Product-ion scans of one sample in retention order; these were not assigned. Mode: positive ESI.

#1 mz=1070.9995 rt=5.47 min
(115.084 | 114)
(169.132 | 142)
(171.116 | 110)
(183.148 | 337)
(198.122 | 194)
(211.146 | 367)
(212.145 | 154)
(214.154 | 130)
(217.140 | 148)
(226.119 | 999)
(226.156 | 139)
(227.120 | 132)
(245.125 | 137)
(268.169 | 116)
(323.169 | 252)
(324.175 | 167)
(327.162 | 225)
(339.205 | 199)
(436.254 | 233)
(438.304 | 120)
(440.245 | 107)
(453.242 | 216)
(470.243 | 156)
(533.308 | 135)
(598.309 | 164)
(624.366 | 156)
(626.382 | 191)
(640.375 | 122)
(640.874 | 112)
(666.361 | 124)
(686.893 | 108)
(845.413 | 111)
(850.707 | 116)
(863.487 | 110)
(946.540 | 140)
(1016.326 | 120)

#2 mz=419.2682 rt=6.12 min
(112.989 | 24)
(133.018 | 21)
(149.009 | 18)
(181.018 | 19)
(205.015 | 19)
(211.102 | 204)
(212.112 | 19)
(213.092 | 18)
(216.024 | 26)
(222.020 | 20)
(229.112 | 229)
(244.943 | 19)
(247.121 | 660)
(248.127 | 93)
(257.107 | 19)
(265.025 | 25)
(265.133 | 999)
(266.140 | 154)
(266.965 | 18)
(267.144 | 62)
(278.988 | 25)
(282.754 | 26)
(283.142 | 111)
(312.126 | 29)
(314.070 | 20)
(319.022 | 19)
(321.049 | 22)
(325.165 | 21)
(331.303 | 18)
(353.010 | 21)
(359.222 | 23)
(366.453 | 26)
(385.359 | 20)
(387.028 | 20)
(419.264 | 36)

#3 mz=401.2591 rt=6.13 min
(115.963 | 74)
(148.989 | 45)
(151.030 | 62)
(151.977 | 82)
(165.002 | 45)
(165.027 | 60)
(177.005 | 43)
(180.951 | 45)
(187.107 | 54)
(190.949 | 71)
(195.030 | 45)
(211.102 | 42)
(218.925 | 43)
(226.846 | 50)
(229.059 | 42)
(229.111 | 248)
(231.145 | 65)
(247.121 | 872)
(247.199 | 51)
(248.122 | 139)
(249.171 | 57)
(265.131 | 999)
(266.133 | 183)
(267.131 | 64)
(269.193 | 49)
(280.877 | 48)
(283.142 | 163)
(287.955 | 60)
(290.921 | 43)
(309.175 | 83)
(325.169 | 87)
(339.176 | 48)
(342.189 | 47)
(373.229 | 47)
(381.313 | 52)

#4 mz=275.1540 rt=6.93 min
(95.047 | 20)
(119.060 | 26)
(121.067 | 24)
(129.023 | 25)
(135.046 | 19)
(148.041 | 24)
(157.011 | 24)
(179.070 | 21)
(182.010 | 21)
(185.987 | 19)
(192.952 | 28)
(193.083 | 28)
(201.040 | 23)
(206.049 | 23)
(223.157 | 36)
(239.135 | 224)
(257.145 | 158)
(258.148 | 38)
(259.159 | 37)
(265.123 | 21)
(275.153 | 999)

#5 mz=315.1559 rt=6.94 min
(91.056 | 37)
(95.087 | 40)
(102.968 | 29)
(105.031 | 50)
(109.100 | 29)
(126.985 | 26)
(130.999 | 31)
(134.036 | 32)
(140.999 | 28)
(141.095 | 33)
(148.990 | 30)
(150.029 | 28)
(151.021 | 48)
(154.999 | 32)
(155.038 | 29)
(198.050 | 34)
(200.025 | 35)
(201.016 | 35)
(213.102 | 31)
(221.172 | 34)
(233.071 | 46)
(239.134 | 195)
(240.135 | 58)
(241.071 | 42)
(243.038 | 45)
(247.085 | 34)
(257.145 | 361)
(258.145 | 39)
(269.096 | 57)
(275.154 | 999)
(276.156 | 137)
(277.190 | 35)
(291.124 | 44)
(292.129 | 33)
(293.165 | 425)

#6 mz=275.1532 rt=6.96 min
(84.957 | 16)
(86.972 | 17)
(149.013 | 14)
(151.047 | 18)
(161.010 | 19)
(165.000 | 20)
(189.091 | 16)
(206.073 | 18)
(207.084 | 17)
(216.085 | 15)
(239.133 | 169)
(240.136 | 57)
(256.145 | 15)
(257.141 | 217)
(258.151 | 34)
(259.170 | 16)
(275.152 | 999)

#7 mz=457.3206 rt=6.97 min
(95.086 | 10)
(180.980 | 14)
(188.985 | 15)
(201.086 | 14)
(239.133 | 155)
(240.137 | 13)
(247.083 | 11)
(257.142 | 180)
(258.145 | 84)
(259.125 | 11)
(260.173 | 17)
(268.986 | 15)
(275.154 | 999)
(276.158 | 97)
(277.157 | 10)
(277.191 | 47)
(278.145 | 30)
(278.982 | 11)
(291.124 | 14)
(293.115 | 11)
(293.164 | 403)
(294.166 | 34)
(295.173 | 12)
(298.168 | 15)
(301.031 | 13)
(311.174 | 34)
(353.191 | 11)
(365.126 | 11)
(377.109 | 12)
(393.034 | 15)
(413.051 | 13)
(416.275 | 12)
(457.321 | 17)

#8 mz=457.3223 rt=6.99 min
(191.084 | 38)
(208.978 | 31)
(225.038 | 30)
(239.135 | 184)
(257.145 | 301)
(275.154 | 999)
(276.156 | 120)
(277.188 | 40)
(284.044 | 32)
(293.165 | 562)
(294.163 | 38)
(294.945 | 29)
(311.178 | 87)
(362.057 | 35)
(383.815 | 99)

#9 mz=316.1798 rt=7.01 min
(124.934 | 65)
(125.961 | 59)
(147.005 | 50)
(147.119 | 62)
(149.065 | 98)
(149.942 | 58)
(157.097 | 60)
(170.993 | 54)
(174.041 | 50)
(175.010 | 88)
(189.006 | 54)
(215.091 | 55)
(219.172 | 142)
(234.109 | 55)
(239.130 | 241)
(248.118 | 51)
(251.081 | 65)
(257.141 | 235)
(258.150 | 52)
(269.161 | 72)
(271.103 | 76)
(275.112 | 50)
(275.153 | 999)
(276.156 | 121)
(277.180 | 104)
(280.156 | 50)
(284.930 | 61)
(293.167 | 386)
(311.169 | 62)

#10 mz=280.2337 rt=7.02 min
(95.076 | 60)
(119.061 | 64)
(121.028 | 154)
(131.000 | 76)
(145.016 | 64)
(149.024 | 999)
(150.023 | 147)
(163.113 | 60)
(185.025 | 55)
(189.043 | 57)
(193.108 | 88)
(194.890 | 59)
(195.050 | 64)
(200.955 | 65)
(233.999 | 83)
(244.046 | 55)
(263.125 | 62)
(275.150 | 115)
(276.156 | 103)

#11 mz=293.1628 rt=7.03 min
(110.979 | 53)
(167.156 | 63)
(174.970 | 69)
(204.885 | 51)
(212.919 | 54)
(239.132 | 84)
(240.962 | 49)
(257.146 | 334)
(275.151 | 999)
(276.157 | 241)
(293.165 | 297)

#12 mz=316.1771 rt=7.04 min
(98.977 | 50)
(102.974 | 59)
(130.999 | 52)
(134.009 | 44)
(142.076 | 44)
(148.957 | 59)
(149.060 | 275)
(180.949 | 43)
(206.994 | 50)
(214.042 | 50)
(219.173 | 72)
(223.108 | 62)
(225.050 | 59)
(231.090 | 51)
(239.129 | 145)
(240.138 | 44)
(242.942 | 46)
(244.890 | 44)
(251.232 | 57)
(257.141 | 133)
(268.965 | 47)
(275.153 | 999)
(276.154 | 195)
(293.164 | 336)
(310.149 | 58)

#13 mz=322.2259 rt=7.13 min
(81.070 | 44)
(98.973 | 70)
(99.019 | 67)
(100.991 | 96)
(112.027 | 261)
(131.002 | 225)
(133.006 | 46)
(134.995 | 36)
(149.012 | 178)
(149.101 | 38)
(167.023 | 305)
(184.948 | 41)
(185.035 | 77)
(193.050 | 37)
(206.181 | 35)
(209.069 | 44)
(223.050 | 346)
(224.049 | 74)
(233.067 | 43)
(233.147 | 39)
(267.165 | 193)
(285.171 | 312)
(285.249 | 55)
(286.178 | 56)
(289.173 | 57)
(303.187 | 999)
(304.186 | 164)
(305.203 | 85)

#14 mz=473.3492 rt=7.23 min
(95.088 | 72)
(97.100 | 49)
(109.101 | 49)
(112.027 | 171)
(131.002 | 273)
(137.131 | 55)
(149.012 | 385)
(167.024 | 460)
(169.021 | 80)
(208.084 | 49)
(211.206 | 112)
(212.210 | 69)
(217.128 | 517)
(218.132 | 90)
(223.049 | 999)
(226.133 | 73)
(267.163 | 184)
(285.177 | 175)
(285.242 | 151)
(286.174 | 77)
(303.184 | 932)
(304.189 | 223)
(307.185 | 69)
(321.193 | 155)
(321.287 | 50)
(322.228 | 499)
(322.727 | 267)
(323.230 | 60)
(324.725 | 92)
(341.201 | 91)
(342.202 | 54)
(359.210 | 674)
(377.221 | 427)
(378.228 | 74)
(395.222 | 58)
(473.344 | 66)

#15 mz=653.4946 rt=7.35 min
(121.059 | 30)
(123.084 | 31)
(136.924 | 29)
(149.056 | 29)
(194.116 | 87)
(214.838 | 29)
(224.065 | 30)
(243.207 | 32)
(244.021 | 38)
(278.002 | 33)
(285.085 | 38)
(287.988 | 40)
(291.258 | 33)
(293.183 | 41)
(301.146 | 31)
(323.253 | 31)
(325.156 | 44)
(325.235 | 999)
(326.234 | 191)
(329.203 | 34)
(331.198 | 32)
(335.172 | 48)
(335.733 | 35)
(349.242 | 53)
(351.251 | 749)
(352.137 | 27)
(352.251 | 185)
(353.268 | 35)
(365.188 | 41)
(367.216 | 31)
(458.935 | 34)
(479.123 | 29)
(542.868 | 32)
(610.305 | 29)

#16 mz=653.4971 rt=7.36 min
(194.115 | 78)
(217.198 | 31)
(229.046 | 33)
(237.946 | 32)
(248.907 | 30)
(273.053 | 30)
(279.030 | 52)
(294.176 | 35)
(296.087 | 36)
(307.261 | 45)
(312.972 | 29)
(313.204 | 31)
(323.152 | 29)
(323.265 | 29)
(325.235 | 999)
(326.165 | 53)
(326.234 | 98)
(326.271 | 30)
(335.236 | 67)
(351.247 | 370)
(351.833 | 32)
(352.259 | 133)
(366.209 | 30)
(377.227 | 32)
(380.190 | 34)
(387.027 | 28)
(405.321 | 43)
(445.216 | 34)
(458.816 | 36)
(492.131 | 31)
(502.309 | 35)
(514.006 | 37)
(648.784 | 29)

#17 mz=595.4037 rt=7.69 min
(175.129 | 11)
(271.116 | 10)
(301.199 | 38)
(317.180 | 781)
(318.184 | 134)
(318.354 | 14)
(319.174 | 14)
(319.214 | 27)
(335.189 | 999)
(336.193 | 184)
(337.192 | 35)
(339.182 | 11)
(353.194 | 23)

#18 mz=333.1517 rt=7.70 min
(100.985 | 59)
(105.029 | 72)
(135.996 | 66)
(140.991 | 96)
(144.967 | 50)
(149.017 | 100)
(149.103 | 51)
(152.983 | 60)
(153.987 | 92)
(157.015 | 165)
(161.011 | 53)
(165.006 | 84)
(166.997 | 187)
(174.990 | 222)
(185.008 | 77)
(186.990 | 74)
(191.040 | 58)
(199.068 | 57)
(202.036 | 52)
(203.029 | 53)
(205.053 | 51)
(209.008 | 58)
(223.041 | 58)
(227.052 | 55)
(241.059 | 68)
(242.070 | 82)
(261.114 | 84)
(279.087 | 92)
(279.129 | 62)
(281.096 | 65)
(283.127 | 85)
(290.102 | 67)
(317.180 | 999)
(330.135 | 70)
(331.212 | 91)
(333.154 | 173)

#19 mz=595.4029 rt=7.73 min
(165.008 | 20)
(237.024 | 17)
(251.119 | 18)
(252.805 | 23)
(278.220 | 21)
(280.054 | 20)
(281.122 | 25)
(315.175 | 17)
(317.179 | 799)
(318.183 | 187)
(319.157 | 37)
(320.172 | 22)
(334.061 | 17)
(335.190 | 999)
(336.192 | 200)
(337.188 | 19)
(337.226 | 30)
(344.182 | 18)
(345.216 | 17)
(353.201 | 28)
(485.128 | 18)
(538.973 | 19)

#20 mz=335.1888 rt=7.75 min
(91.054 | 103)
(100.994 | 89)
(110.102 | 79)
(116.065 | 95)
(116.985 | 70)
(128.985 | 80)
(137.995 | 68)
(140.983 | 73)
(142.995 | 74)
(151.013 | 95)
(151.062 | 69)
(156.995 | 70)
(157.103 | 66)
(160.986 | 102)
(168.042 | 79)
(171.007 | 103)
(173.013 | 97)
(174.989 | 210)
(183.029 | 68)
(185.011 | 231)
(189.011 | 88)
(191.011 | 185)
(193.020 | 67)
(197.021 | 81)
(203.063 | 73)
(205.035 | 83)
(212.008 | 83)
(215.022 | 68)
(221.072 | 67)
(225.046 | 77)
(283.090 | 91)
(317.180 | 999)
(319.192 | 148)
(331.144 | 73)
(333.152 | 133)
(335.190 | 864)

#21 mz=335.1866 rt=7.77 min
(92.059 | 93)
(104.987 | 86)
(131.000 | 373)
(132.999 | 86)
(140.984 | 310)
(142.975 | 169)
(145.000 | 116)
(146.996 | 103)
(148.999 | 97)
(153.992 | 113)
(157.028 | 93)
(161.008 | 127)
(163.003 | 83)
(167.001 | 152)
(167.021 | 164)
(168.971 | 98)
(170.997 | 119)
(173.027 | 94)
(174.989 | 355)
(177.019 | 141)
(185.025 | 97)
(189.007 | 139)
(192.000 | 88)
(199.047 | 115)
(209.006 | 147)
(213.016 | 96)
(223.012 | 88)
(228.022 | 85)
(246.829 | 88)
(265.075 | 123)
(317.182 | 999)
(318.177 | 84)
(319.183 | 184)
(329.971 | 89)
(331.139 | 119)
(333.166 | 109)

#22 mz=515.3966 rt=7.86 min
(103.022 | 70)
(105.036 | 65)
(112.027 | 438)
(121.033 | 76)
(131.002 | 146)
(133.029 | 70)
(149.012 | 232)
(166.984 | 83)
(167.024 | 215)
(167.081 | 70)
(189.044 | 82)
(191.024 | 65)
(221.027 | 65)
(223.050 | 919)
(231.143 | 839)
(232.150 | 105)
(241.058 | 73)
(244.734 | 77)
(295.198 | 232)
(313.203 | 394)
(313.279 | 70)
(314.211 | 87)
(331.214 | 999)
(331.252 | 109)
(332.218 | 93)
(349.227 | 249)
(350.258 | 669)
(350.758 | 308)
(351.261 | 89)
(352.251 | 74)
(387.242 | 646)
(388.246 | 63)
(405.255 | 249)
(406.254 | 60)
(423.260 | 63)
(428.302 | 65)

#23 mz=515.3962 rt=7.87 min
(95.085 | 75)
(112.029 | 588)
(129.074 | 66)
(131.004 | 168)
(149.012 | 214)
(156.986 | 53)
(167.024 | 271)
(176.993 | 54)
(194.127 | 67)
(223.050 | 999)
(227.045 | 85)
(231.145 | 712)
(246.076 | 51)
(246.120 | 54)
(264.025 | 55)
(295.200 | 104)
(296.202 | 88)
(303.989 | 51)
(313.209 | 175)
(331.214 | 661)
(331.260 | 80)
(332.218 | 171)
(349.229 | 63)
(350.260 | 544)
(350.762 | 215)
(351.259 | 98)
(387.237 | 366)
(388.248 | 97)
(405.254 | 149)
(446.983 | 53)

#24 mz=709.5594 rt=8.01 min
(223.057 | 17)
(231.142 | 16)
(353.268 | 999)
(354.270 | 204)
(355.272 | 17)
(363.266 | 11)
(376.276 | 21)
(377.273 | 19)
(379.282 | 839)
(380.286 | 207)
(381.289 | 21)

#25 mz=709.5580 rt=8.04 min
(135.081 | 14)
(147.049 | 14)
(180.100 | 10)
(215.120 | 12)
(225.058 | 10)
(229.154 | 12)
(244.151 | 11)
(263.021 | 11)
(292.255 | 11)
(301.216 | 14)
(331.217 | 18)
(338.170 | 11)
(343.192 | 38)
(344.199 | 11)
(353.268 | 999)
(353.414 | 10)
(354.268 | 217)
(354.313 | 13)
(355.289 | 13)
(361.201 | 15)
(363.780 | 10)
(372.766 | 13)
(376.266 | 13)
(376.299 | 12)
(378.260 | 18)
(379.282 | 864)
(380.286 | 113)
(381.283 | 15)
(383.177 | 10)
(401.302 | 12)

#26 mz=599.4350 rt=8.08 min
(319.195 | 288)
(320.198 | 44)
(321.235 | 27)
(337.204 | 999)
(337.345 | 13)
(338.209 | 170)
(339.207 | 19)
(339.246 | 20)
(355.217 | 223)
(356.221 | 43)
(357.219 | 12)

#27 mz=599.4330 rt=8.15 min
(108.997 | 28)
(135.983 | 11)
(161.010 | 12)
(184.088 | 13)
(295.966 | 12)
(297.181 | 11)
(318.764 | 12)
(319.194 | 315)
(320.074 | 13)
(320.195 | 78)
(321.226 | 31)
(322.228 | 28)
(326.218 | 13)
(337.206 | 999)
(337.263 | 38)
(337.315 | 12)
(338.209 | 265)
(339.215 | 42)
(339.288 | 12)
(344.075 | 16)
(355.215 | 165)
(355.314 | 18)
(356.221 | 21)
(357.248 | 24)
(360.220 | 13)
(365.127 | 13)
(451.973 | 12)
(524.209 | 12)
(548.067 | 11)
(597.317 | 14)

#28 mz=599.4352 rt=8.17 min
(135.116 | 11)
(193.154 | 11)
(319.195 | 211)
(320.197 | 35)
(322.243 | 11)
(336.097 | 13)
(337.207 | 999)
(338.209 | 153)
(339.208 | 18)
(339.244 | 17)
(343.678 | 11)
(355.216 | 223)
(356.229 | 26)
(357.248 | 21)

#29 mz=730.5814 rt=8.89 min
(98.985 | 65)
(125.000 | 97)
(155.011 | 58)
(184.073 | 999)
(185.079 | 99)
(223.092 | 51)
(247.255 | 45)
(294.314 | 119)
(307.297 | 53)
(313.274 | 45)
(339.290 | 218)
(340.294 | 73)
(357.238 | 46)
(359.136 | 47)
(365.109 | 66)
(367.323 | 283)
(368.321 | 98)
(390.297 | 52)
(392.294 | 177)
(393.319 | 45)
(409.036 | 53)
(425.163 | 48)
(439.726 | 46)
(450.939 | 64)
(452.223 | 57)
(559.991 | 58)
(589.555 | 85)
(591.501 | 45)
(649.338 | 52)
(670.310 | 51)
(710.453 | 65)
(728.515 | 53)

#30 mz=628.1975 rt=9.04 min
(167.057 | 62)
(182.898 | 52)
(207.028 | 49)
(209.008 | 59)
(223.067 | 376)
(224.048 | 55)
(225.043 | 321)
(226.054 | 77)
(227.042 | 58)
(244.831 | 52)
(267.005 | 173)
(267.995 | 72)
(268.979 | 68)
(281.049 | 204)
(282.065 | 87)
(285.010 | 391)
(285.166 | 48)
(287.009 | 63)
(299.063 | 583)
(299.111 | 85)
(301.059 | 49)
(303.020 | 170)
(304.021 | 69)
(341.017 | 216)
(355.074 | 999)
(356.070 | 174)
(357.068 | 74)
(359.028 | 279)
(360.029 | 125)
(362.022 | 48)
(371.102 | 122)
(373.091 | 90)
(374.089 | 79)
(429.088 | 78)
(445.139 | 55)
(535.404 | 60)

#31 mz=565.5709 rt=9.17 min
(86.104 | 50)
(148.115 | 48)
(158.049 | 48)
(192.872 | 47)
(199.150 | 53)
(203.052 | 44)
(210.828 | 64)
(211.156 | 48)
(281.295 | 258)
(282.281 | 999)
(283.279 | 127)
(299.309 | 70)
(309.329 | 104)
(310.310 | 850)
(311.312 | 258)
(327.348 | 49)
(328.336 | 53)
(347.704 | 45)
(365.105 | 47)
(422.263 | 46)
(551.446 | 45)
(563.396 | 51)

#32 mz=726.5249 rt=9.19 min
(108.086 | 332)
(117.096 | 999)
(121.100 | 340)
(122.107 | 261)
(157.096 | 261)
(169.154 | 247)
(175.130 | 358)
(184.074 | 443)
(190.904 | 275)
(192.999 | 233)
(233.177 | 383)
(234.865 | 272)
(255.157 | 275)
(337.204 | 247)
(337.277 | 253)
(339.290 | 318)
(360.334 | 321)
(365.112 | 284)
(387.236 | 321)
(407.772 | 264)
(505.346 | 423)
(562.368 | 224)
(563.391 | 340)
(621.432 | 261)
(679.452 | 417)
(680.467 | 241)
(704.063 | 272)

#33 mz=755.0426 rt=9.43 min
(87.066 | 76)
(164.014 | 96)
(165.129 | 67)
(175.147 | 58)
(184.073 | 999)
(185.078 | 56)
(190.163 | 79)
(216.161 | 52)
(219.176 | 54)
(232.120 | 81)
(233.176 | 192)
(259.209 | 79)
(263.067 | 64)
(271.249 | 55)
(307.305 | 60)
(313.280 | 52)
(332.219 | 68)
(365.310 | 118)
(367.315 | 57)
(389.254 | 319)
(390.280 | 81)
(429.281 | 59)
(445.278 | 77)
(447.293 | 256)
(505.345 | 108)
(563.383 | 188)
(564.391 | 82)
(619.402 | 71)
(620.462 | 72)
(621.435 | 88)
(622.409 | 56)
(679.461 | 134)
(680.461 | 84)
(685.964 | 54)
(737.520 | 52)
(752.566 | 54)

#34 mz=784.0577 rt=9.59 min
(95.086 | 17)
(117.089 | 46)
(125.005 | 17)
(175.133 | 34)
(184.073 | 999)
(185.077 | 20)
(186.125 | 17)
(201.128 | 11)
(233.178 | 16)
(255.160 | 26)
(267.276 | 14)
(311.178 | 11)
(331.205 | 23)
(341.295 | 10)
(355.115 | 12)
(371.249 | 12)
(382.091 | 10)
(387.228 | 13)
(389.255 | 75)
(445.286 | 14)
(447.290 | 19)
(448.323 | 18)
(505.330 | 33)
(506.341 | 20)
(519.011 | 12)
(561.359 | 18)
(563.377 | 24)
(601.510 | 30)
(603.540 | 22)
(621.415 | 35)
(627.021 | 13)
(679.453 | 30)
(722.547 | 12)
(737.495 | 18)
(738.503 | 11)
(765.521 | 13)

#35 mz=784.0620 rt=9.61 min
(87.042 | 19)
(98.986 | 19)
(115.075 | 34)
(135.083 | 20)
(157.107 | 42)
(161.135 | 23)
(175.134 | 33)
(184.075 | 999)
(185.077 | 36)
(192.907 | 18)
(205.010 | 18)
(235.157 | 21)
(255.148 | 18)
(262.196 | 19)
(325.232 | 18)
(331.219 | 28)
(365.105 | 17)
(389.247 | 36)
(389.298 | 18)
(439.378 | 30)
(445.266 | 18)
(447.296 | 88)
(496.735 | 17)
(505.326 | 33)
(506.322 | 32)
(545.364 | 22)
(563.375 | 54)
(601.523 | 40)
(603.542 | 32)
(619.388 | 22)
(621.427 | 51)
(622.422 | 38)
(679.464 | 26)
(735.487 | 29)
(737.507 | 25)
(777.547 | 22)

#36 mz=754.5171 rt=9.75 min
(87.044 | 424)
(142.010 | 282)
(200.029 | 235)
(215.160 | 287)
(221.030 | 245)
(235.095 | 214)
(282.313 | 282)
(333.176 | 253)
(341.197 | 206)
(399.037 | 243)
(399.225 | 285)
(417.249 | 809)
(418.253 | 356)
(434.167 | 219)
(453.305 | 330)
(475.295 | 606)
(533.330 | 999)
(534.339 | 216)
(573.352 | 229)
(577.552 | 203)
(591.380 | 514)
(644.846 | 206)
(649.403 | 430)
(707.436 | 422)
(708.446 | 214)
(733.998 | 293)
(739.621 | 227)

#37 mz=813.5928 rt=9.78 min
(87.045 | 208)
(117.090 | 85)
(175.133 | 145)
(184.076 | 999)
(191.152 | 58)
(197.109 | 63)
(215.145 | 61)
(227.023 | 54)
(233.179 | 55)
(234.177 | 86)
(261.216 | 66)
(291.218 | 62)
(313.193 | 55)
(336.909 | 56)
(389.251 | 188)
(429.280 | 77)
(447.291 | 123)
(448.296 | 73)
(448.927 | 70)
(465.358 | 58)
(505.343 | 106)
(507.343 | 94)
(550.493 | 57)
(562.504 | 55)
(563.376 | 173)
(603.392 | 81)
(621.418 | 158)
(622.420 | 64)
(629.491 | 57)
(679.457 | 184)
(715.515 | 61)
(737.523 | 95)
(738.505 | 65)
(747.995 | 60)
(795.543 | 89)
(796.541 | 63)

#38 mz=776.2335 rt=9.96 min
(160.011 | 46)
(167.053 | 110)
(223.066 | 305)
(225.045 | 100)
(226.060 | 46)
(227.013 | 48)
(239.097 | 89)
(281.053 | 184)
(282.061 | 44)
(285.005 | 146)
(286.009 | 75)
(297.080 | 191)
(299.065 | 512)
(300.062 | 162)
(301.063 | 85)
(303.016 | 115)
(341.020 | 198)
(355.071 | 999)
(356.073 | 379)
(357.067 | 346)
(358.073 | 126)
(359.029 | 391)
(360.029 | 163)
(361.025 | 143)
(371.099 | 348)
(372.110 | 111)
(373.084 | 189)
(374.112 | 66)
(415.035 | 150)
(429.093 | 207)
(430.093 | 108)
(431.095 | 72)
(445.130 | 54)
(446.127 | 70)
(447.116 | 81)
(503.105 | 58)

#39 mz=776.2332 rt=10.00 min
(112.119 | 96)
(136.066 | 72)
(137.104 | 71)
(153.159 | 67)
(167.057 | 90)
(177.108 | 74)
(209.014 | 73)
(223.062 | 156)
(224.066 | 130)
(225.044 | 222)
(239.103 | 64)
(268.986 | 63)
(281.054 | 110)
(283.051 | 98)
(285.010 | 227)
(297.088 | 98)
(299.066 | 524)
(302.058 | 77)
(326.968 | 115)
(341.017 | 152)
(342.012 | 85)
(354.262 | 90)
(355.072 | 999)
(356.074 | 238)
(357.068 | 212)
(359.025 | 416)
(360.034 | 140)
(361.026 | 163)
(371.099 | 220)
(372.109 | 100)
(373.082 | 90)
(374.083 | 72)
(399.242 | 59)
(429.081 | 148)
(430.080 | 114)
(461.942 | 57)

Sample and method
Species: Homo sapiens
Acquired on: maXis
Sample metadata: method: positive ESI, C18 RP-UPLC, maXis Impact, 10 uL injection; extract: methanol-water (4:1); material: breast milk; clinical group: healthy
